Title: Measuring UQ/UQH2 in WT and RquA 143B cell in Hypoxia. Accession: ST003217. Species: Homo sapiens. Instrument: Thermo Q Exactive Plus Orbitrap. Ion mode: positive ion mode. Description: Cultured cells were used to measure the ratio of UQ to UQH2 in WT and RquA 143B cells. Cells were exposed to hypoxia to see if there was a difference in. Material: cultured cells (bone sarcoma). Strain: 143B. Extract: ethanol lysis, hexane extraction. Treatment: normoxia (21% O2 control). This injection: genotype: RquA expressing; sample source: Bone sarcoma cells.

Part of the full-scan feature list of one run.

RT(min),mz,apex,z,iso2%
3.47,829.690,5.5e4,-,-
3.47,840.639,5.4e4,-,-
3.47,865.643,6.6e4,-,-
3.47,861.501,5.2e4,-,-
3.48,848.672,9.2e4,-,-
3.48,840.660,7.7e4,-,-
3.48,761.035,4.5e4,-,-
3.48,886.524,4.4e4,-,-
3.48,843.678,7.3e4,-,-
3.48,765.544,6.2e4,-,-
3.48,782.051,5.2e4,-,-
3.48,664.529,5.2e4,-,-
3.48,805.567,5.3e4,-,-
3.48,874.536,4.4e4,-,-
3.48,757.061,4.3e4,-,-
3.48,817.591,8.5e4,-,-
3.49,766.047,4.5e4,-,-
3.49,664.538,4.3e4,-,-
3.49,840.657,5.9e4,-,-
3.49,765.533,5.6e4,-,-
3.49,737.566,4.4e4,-,-
3.50,848.648,8.6e4,-,-
3.50,844.674,4.1e4,-,-
3.50,758.202,4.5e4,-,-
3.50,793.068,4.0e4,-,-
3.50,777.548,1.1e5,-,-
3.50,828.678,7.7e4,-,-
3.50,858.601,5.2e4,-,-
3.51,662.473,8.1e4,-,-
3.51,758.042,6.5e4,-,-
3.51,703.320,6.1e4,-,-
3.51,765.547,5.7e4,-,-
3.51,703.779,5.3e4,-,-
3.51,751.555,5.1e4,-,-
3.51,894.687,4.2e4,-,-
3.52,633.642,8.3e4,-,-
3.52,760.295,7.5e4,-,-
3.52,801.668,1.2e5,-,-
3.52,772.063,4.2e4,-,-
3.52,758.202,5.9e4,-,-
3.52,805.559,6.2e4,-,-
3.52,779.045,5.5e4,-,-
3.52,857.575,4.7e4,-,-
3.52,771.060,4.6e4,-,-
3.52,761.300,3.9e4,-,-
3.53,703.370,5.1e4,-,-
3.53,817.592,6.7e4,-,-
3.53,737.576,5.3e4,-,-
3.53,852.675,7.5e4,-,-
3.54,650.474,7.6e4,-,-
3.54,678.527,7.5e4,-,-
3.54,844.528,5.0e4,-,-
3.54,647.457,1.8e5,-,-
3.55,630.627,1.2e5,-,-
3.55,828.677,7.0e4,-,-
3.55,604.537,6.5e4,-,-
3.55,744.052,4.1e4,-,-
3.55,678.533,7.5e4,-,-
3.55,751.543,6.7e4,-,-
3.55,633.636,3.9e4,-,-
3.56,774.038,5.4e4,-,-
3.56,779.048,4.8e4,-,-
3.56,796.068,4.1e4,-,-
3.57,804.559,8.6e4,-,-
3.57,840.648,6.1e4,-,-
3.57,664.529,4.9e4,-,-
3.57,715.550,4.4e4,-,-
3.57,765.543,5.5e4,2,-
3.57,630.624,1.2e5,-,-
3.57,848.671,8.7e4,-,-
3.57,737.566,5.6e4,-,-
3.57,858.610,4.5e4,-,-
3.57,894.684,4.2e4,-,-
3.57,801.051,4.1e4,-,-
3.57,844.673,4.0e4,-,-
3.57,777.557,9.8e4,-,-
3.57,751.550,8.0e4,2,-
3.57,760.035,4.4e4,-,-
3.57,827.677,6.3e4,-,-
3.58,759.029,6.1e4,-,-
3.58,723.582,4.6e4,-,-
3.58,829.689,6.1e4,-,-
3.58,737.574,4.3e4,-,-
3.58,662.475,7.1e4,-,-
3.58,857.573,4.5e4,-,-
3.59,840.636,5.7e4,-,-
3.59,805.572,5.0e4,-,-
3.59,701.567,8.4e4,-,-
3.59,760.295,6.9e4,-,-
3.59,613.525,6.5e4,-,-
3.59,793.062,3.9e4,-,-
3.59,860.625,6.3e4,-,-
3.60,846.609,6.1e4,-,-
3.60,771.049,4.3e4,-,-
3.60,844.678,3.9e4,-,-
3.60,892.676,5.5e4,-,-
3.60,760.037,4.9e4,-,-
3.60,886.530,4.9e4,-,-
3.61,848.671,9.9e4,-,-
3.61,777.545,9.3e4,-,-
